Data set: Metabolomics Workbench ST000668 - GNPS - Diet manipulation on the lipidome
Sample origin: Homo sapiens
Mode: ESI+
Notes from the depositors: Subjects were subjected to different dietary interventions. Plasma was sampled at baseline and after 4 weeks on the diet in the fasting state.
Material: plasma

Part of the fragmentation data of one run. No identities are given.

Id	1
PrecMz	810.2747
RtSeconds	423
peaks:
{184.072, 100%}
{808.002, 18%}
{184.959, 6%}
{185.068, 5%}
{124.999, 5%}
{524.368, 5%}
{808.577, 4%}
{184.849, 3%}
{185.166, 2%}
{786.594, 2%}

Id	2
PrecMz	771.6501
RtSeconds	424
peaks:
{768.576, 100%}
{184.072, 98%}
{627.533, 88%}
{341.304, 10%}
{630.541, 8%}
{185.075, 8%}

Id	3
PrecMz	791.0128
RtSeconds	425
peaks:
{184.073, 100%}
{787.601, 92%}
{185.075, 25%}
{186.076, 4%}
{124.999, 4%}
{525.372, 2%}

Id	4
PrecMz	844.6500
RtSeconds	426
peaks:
{786.598, 100%}
{812.605, 94%}
{184.072, 35%}
{844.643, 26%}
{185.076, 4%}

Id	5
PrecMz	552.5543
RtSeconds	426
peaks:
{534.524, 100%}
{264.269, 75%}
{282.279, 9%}
{516.512, 8%}
{252.268, 6%}
{504.513, 2%}

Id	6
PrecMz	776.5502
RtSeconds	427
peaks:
{603.533, 100%}
{744.570, 90%}
{184.072, 15%}
{776.560, 14%}
{387.289, 4%}
{385.273, 3%}
{635.535, 3%}
{390.275, 2%}

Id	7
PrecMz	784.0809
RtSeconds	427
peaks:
{184.073, 100%}
{776.591, 44%}
{744.570, 36%}
{603.533, 33%}
{387.287, 4%}
{185.076, 4%}
{782.565, 3%}
{760.580, 3%}
{385.272, 3%}
{635.539, 2%}

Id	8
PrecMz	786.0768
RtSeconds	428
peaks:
{184.073, 100%}
{784.080, 14%}
{124.999, 4%}
{184.960, 4%}
{524.369, 4%}
{185.068, 3%}

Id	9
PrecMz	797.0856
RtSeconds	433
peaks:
{184.072, 100%}
{772.621, 79%}
{786.594, 25%}
{185.076, 5%}
{788.605, 5%}
{787.600, 4%}
{749.504, 4%}
{789.606, 3%}
{754.618, 3%}
{625.514, 3%}

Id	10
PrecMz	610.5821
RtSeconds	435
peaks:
{610.583, 100%}
{59.062, 39%}
{575.491, 22%}
{369.350, 19%}
{283.263, 7%}
{593.502, 5%}
{311.284, 4%}
{313.265, 3%}
{534.525, 3%}
{337.269, 3%}

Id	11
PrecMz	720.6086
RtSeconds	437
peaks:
{579.533, 100%}
{184.073, 36%}
{605.314, 8%}
{279.114, 2%}

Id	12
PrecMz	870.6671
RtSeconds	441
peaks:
{813.618, 100%}
{812.614, 84%}
{184.073, 44%}
{870.658, 27%}
{185.076, 6%}

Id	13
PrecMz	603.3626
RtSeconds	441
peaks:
{515.410, 100%}
{143.016, 74%}
{329.211, 49%}
{347.222, 10%}
{532.429, 9%}
{161.024, 6%}
{328.189, 3%}

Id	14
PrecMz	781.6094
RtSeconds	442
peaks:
{184.073, 100%}
{759.633, 58%}
{781.615, 34%}
{722.541, 4%}
{759.564, 4%}
{741.616, 3%}
{598.552, 3%}
{124.999, 2%}

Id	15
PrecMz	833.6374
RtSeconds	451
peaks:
{833.648, 100%}
{799.640, 37%}
{774.573, 19%}
{650.582, 11%}
{786.596, 7%}
{786.647, 5%}
{184.072, 4%}
{810.595, 1%}
{788.611, 1%}

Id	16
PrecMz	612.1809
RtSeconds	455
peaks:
{612.180, 100%}
{357.067, 24%}
{355.067, 13%}
{577.508, 8%}
{356.068, 8%}
{239.094, 6%}
{375.078, 5%}
{299.061, 5%}
{301.058, 5%}
{241.090, 4%}

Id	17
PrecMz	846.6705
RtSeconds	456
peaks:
{788.614, 100%}
{184.072, 15%}
{612.180, 5%}

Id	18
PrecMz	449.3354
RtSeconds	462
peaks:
{149.023, 100%}
{167.033, 12%}
{391.284, 12%}
{59.062, 6%}
{279.157, 5%}
{383.330, 5%}
{209.080, 4%}
{191.070, 4%}

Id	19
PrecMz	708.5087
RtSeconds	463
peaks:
{601.515, 100%}
{339.288, 55%}
{708.506, 54%}
{636.553, 51%}
{337.272, 48%}
{663.450, 25%}
{619.524, 21%}
{625.515, 11%}
{660.553, 9%}
{607.386, 9%}

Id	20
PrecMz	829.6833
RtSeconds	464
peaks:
{814.631, 100%}
{184.073, 29%}
{829.675, 15%}
{799.665, 10%}

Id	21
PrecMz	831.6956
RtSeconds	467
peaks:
{825.676, 100%}
{831.690, 38%}
{184.072, 24%}
{773.643, 7%}
{641.508, 4%}

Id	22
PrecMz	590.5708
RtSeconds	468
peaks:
{149.023, 100%}
{590.567, 78%}
{391.285, 44%}
{436.341, 40%}
{195.122, 27%}
{167.034, 21%}
{133.086, 15%}
{209.079, 8%}
{191.069, 7%}
{279.155, 6%}

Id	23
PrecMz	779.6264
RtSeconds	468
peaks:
{779.631, 100%}
{590.571, 40%}
{59.063, 35%}
{149.023, 31%}
{391.283, 21%}
{195.123, 20%}
{436.334, 17%}
{436.351, 14%}
{590.599, 11%}
{590.514, 9%}

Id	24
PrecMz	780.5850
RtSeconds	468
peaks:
{780.577, 100%}
{389.304, 17%}
{590.568, 9%}
{392.290, 7%}
{721.479, 6%}
{639.572, 5%}
{597.487, 4%}
{436.340, 4%}
{391.285, 3%}
{184.072, 2%}

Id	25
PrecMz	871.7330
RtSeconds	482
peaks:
{815.688, 100%}
{813.680, 45%}
{184.072, 28%}
{871.733, 8%}
{185.075, 4%}

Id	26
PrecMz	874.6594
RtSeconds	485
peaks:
{874.665, 100%}
{848.648, 32%}
{184.072, 14%}
{816.691, 5%}
{787.663, 3%}
{816.639, 1%}
{790.625, 1%}
{815.580, 1%}
{871.866, 1%}

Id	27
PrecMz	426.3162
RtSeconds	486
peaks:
{216.974, 100%}
{264.270, 80%}
{198.969, 58%}
{262.251, 50%}
{409.270, 21%}
{118.922, 20%}
{190.979, 19%}
{276.050, 17%}
{258.041, 17%}
{422.319, 14%}

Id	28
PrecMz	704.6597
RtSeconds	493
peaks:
{628.599, 100%}
{646.609, 26%}
{704.662, 20%}
{264.267, 18%}
{184.072, 14%}
{262.252, 13%}
{369.349, 10%}
{610.588, 9%}
{370.353, 7%}
{646.533, 5%}

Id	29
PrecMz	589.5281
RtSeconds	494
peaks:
{576.530, 100%}
{59.062, 81%}
{589.527, 41%}

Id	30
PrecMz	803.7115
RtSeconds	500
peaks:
{801.682, 100%}
{184.073, 87%}
{185.075, 11%}
{413.264, 7%}
{186.077, 4%}
{783.669, 3%}

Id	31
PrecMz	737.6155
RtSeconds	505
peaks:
{529.462, 100%}
{369.351, 55%}
{737.613, 41%}
{714.604, 39%}
{576.533, 16%}
{259.169, 14%}
{473.401, 10%}
{59.062, 10%}
{221.116, 10%}
{370.350, 5%}

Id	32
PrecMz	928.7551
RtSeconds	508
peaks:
{834.673, 100%}
{928.751, 38%}
{794.683, 10%}
{812.616, 9%}
{834.592, 8%}
{893.716, 8%}
{812.680, 7%}
{632.627, 4%}
{613.481, 3%}
{875.705, 3%}

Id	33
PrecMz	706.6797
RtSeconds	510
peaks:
{369.351, 100%}
{698.605, 47%}
{706.680, 33%}
{630.616, 27%}
{59.062, 13%}
{680.663, 13%}
{604.602, 9%}
{663.565, 9%}
{295.225, 7%}
{648.623, 7%}

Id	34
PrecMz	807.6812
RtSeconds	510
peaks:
{786.597, 100%}
{184.072, 26%}
{739.630, 25%}
{706.680, 7%}
{369.352, 7%}
{698.607, 6%}
{630.615, 4%}
{807.672, 4%}
{680.659, 2%}

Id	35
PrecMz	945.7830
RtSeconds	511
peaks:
{816.700, 100%}
{184.073, 47%}
{945.780, 17%}
{185.076, 6%}
{798.690, 2%}

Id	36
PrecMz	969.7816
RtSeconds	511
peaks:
{816.699, 100%}
{945.778, 38%}
{969.778, 13%}
{184.071, 13%}
{798.688, 2%}

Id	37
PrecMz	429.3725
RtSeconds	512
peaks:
{149.023, 100%}
{391.283, 16%}
{167.032, 13%}
{429.370, 6%}
{279.159, 6%}
{209.080, 5%}
{191.069, 4%}
{165.090, 4%}
{279.096, 3%}
{219.055, 2%}

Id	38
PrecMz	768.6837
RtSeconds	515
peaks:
{726.636, 100%}
{369.350, 33%}
{768.681, 19%}
{722.605, 14%}
{687.567, 4%}
{88.113, 4%}
{726.551, 3%}
{184.073, 2%}

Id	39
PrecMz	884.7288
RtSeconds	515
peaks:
{815.699, 100%}
{184.073, 53%}
{884.717, 22%}
{849.693, 18%}
{797.690, 3%}

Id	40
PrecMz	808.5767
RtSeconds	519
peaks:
{808.581, 100%}
{670.609, 57%}
{369.351, 48%}
{738.608, 30%}
{624.626, 15%}
{606.617, 12%}
{749.506, 9%}
{184.074, 8%}
{625.515, 5%}
{773.666, 3%}

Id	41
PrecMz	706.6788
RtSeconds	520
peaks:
{579.532, 100%}
{413.266, 58%}
{604.607, 32%}
{694.675, 20%}
{478.386, 19%}
{264.265, 19%}
{694.532, 18%}
{706.681, 13%}
{59.062, 9%}
{694.572, 9%}

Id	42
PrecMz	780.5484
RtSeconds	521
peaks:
{739.631, 100%}
{780.548, 21%}
{579.533, 21%}
{369.349, 14%}
{694.680, 10%}
{413.264, 8%}
{714.602, 7%}
{604.606, 7%}
{706.593, 6%}
{706.681, 6%}

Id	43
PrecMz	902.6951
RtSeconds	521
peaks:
{902.702, 100%}
{823.661, 41%}
{739.630, 32%}
{780.548, 11%}
{184.072, 9%}
{764.593, 8%}
{629.473, 7%}
{579.532, 6%}
{575.499, 6%}
{605.477, 4%}

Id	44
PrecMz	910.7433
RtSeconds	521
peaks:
{902.699, 100%}
{875.709, 50%}
{823.659, 23%}
{739.631, 17%}
{184.072, 9%}
{780.545, 8%}
{629.475, 7%}
{575.501, 6%}
{595.469, 6%}
{605.472, 5%}

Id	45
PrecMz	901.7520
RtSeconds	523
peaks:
{369.351, 100%}
{901.750, 89%}
{698.606, 50%}
{842.606, 17%}
{663.567, 13%}
{59.063, 6%}
{650.643, 5%}
{718.617, 4%}
{295.225, 4%}
{632.632, 4%}

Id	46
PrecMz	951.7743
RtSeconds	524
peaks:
{935.728, 100%}
{951.770, 32%}
{901.679, 11%}
{901.754, 7%}
{900.713, 5%}

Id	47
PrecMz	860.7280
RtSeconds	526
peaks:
{829.712, 100%}
{184.072, 33%}
{825.693, 30%}
{701.544, 18%}
{658.608, 18%}
{860.726, 18%}
{618.615, 10%}
{597.484, 4%}
{547.468, 3%}
{636.625, 2%}

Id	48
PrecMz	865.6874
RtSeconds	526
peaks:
{829.711, 100%}
{865.685, 64%}
{825.691, 54%}
{860.727, 18%}
{701.546, 16%}
{658.609, 14%}
{184.072, 10%}
{597.484, 9%}
{618.614, 9%}
{547.471, 6%}

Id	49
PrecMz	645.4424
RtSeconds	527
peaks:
{645.443, 100%}
{149.023, 50%}
{515.415, 46%}
{436.339, 41%}
{532.434, 27%}
{391.284, 25%}
{143.015, 24%}
{329.215, 7%}
{369.358, 7%}
{279.155, 7%}

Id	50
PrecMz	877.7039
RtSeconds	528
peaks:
{763.627, 100%}
{727.559, 87%}
{727.637, 26%}
{184.072, 18%}
{645.437, 5%}
{359.218, 4%}
{185.075, 2%}

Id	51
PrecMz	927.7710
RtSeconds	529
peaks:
{904.714, 100%}
{927.770, 74%}
{900.678, 30%}
{877.694, 9%}
{184.072, 5%}
{59.062, 4%}
{841.601, 4%}
{869.716, 3%}
{727.556, 3%}
{904.594, 3%}

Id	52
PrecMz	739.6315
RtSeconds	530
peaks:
{703.562, 100%}
{739.632, 72%}
{726.635, 42%}
{59.063, 15%}
{369.350, 8%}
{335.218, 6%}
{726.550, 6%}
{478.388, 2%}

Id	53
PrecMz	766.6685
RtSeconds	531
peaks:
{758.567, 100%}
{739.630, 55%}
{703.560, 52%}
{766.669, 39%}
{184.072, 33%}
{726.635, 18%}
{88.113, 13%}
{726.542, 3%}
{369.349, 2%}

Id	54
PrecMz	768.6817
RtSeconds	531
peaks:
{758.568, 100%}
{766.666, 56%}
{739.631, 53%}
{703.562, 45%}
{768.674, 43%}
{726.638, 18%}
{184.072, 17%}
{88.113, 12%}
{766.542, 4%}
{726.558, 3%}

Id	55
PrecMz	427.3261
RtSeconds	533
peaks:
{149.022, 100%}
{413.264, 69%}
{391.281, 18%}
{167.033, 12%}
{279.156, 10%}
{209.082, 9%}
{191.072, 6%}
{301.135, 4%}

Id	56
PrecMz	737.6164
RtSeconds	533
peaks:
{369.350, 100%}
{737.617, 73%}
{724.620, 55%}
{59.063, 26%}
{413.265, 13%}
{88.113, 11%}
{370.354, 7%}
{311.223, 7%}
{696.586, 7%}
{293.210, 7%}

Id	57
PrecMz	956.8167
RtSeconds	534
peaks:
{917.721, 100%}
{953.791, 73%}
{877.727, 19%}
{912.751, 13%}
{953.719, 4%}
{921.747, 2%}

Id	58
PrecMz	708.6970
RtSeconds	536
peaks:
{672.624, 100%}
{708.694, 51%}
{579.532, 16%}
{59.062, 15%}
{632.631, 14%}
{650.643, 2%}
{694.538, 2%}

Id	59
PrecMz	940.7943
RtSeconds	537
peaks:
{940.788, 100%}
{854.695, 54%}
{932.787, 43%}
{877.719, 17%}
{672.623, 14%}
{708.694, 12%}
{782.564, 11%}
{615.494, 10%}
{897.749, 8%}
{932.701, 7%}

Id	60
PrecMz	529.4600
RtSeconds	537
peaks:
{529.454, 100%}
{235.164, 33%}
{59.062, 16%}
{161.093, 16%}
{57.069, 12%}
{183.108, 4%}
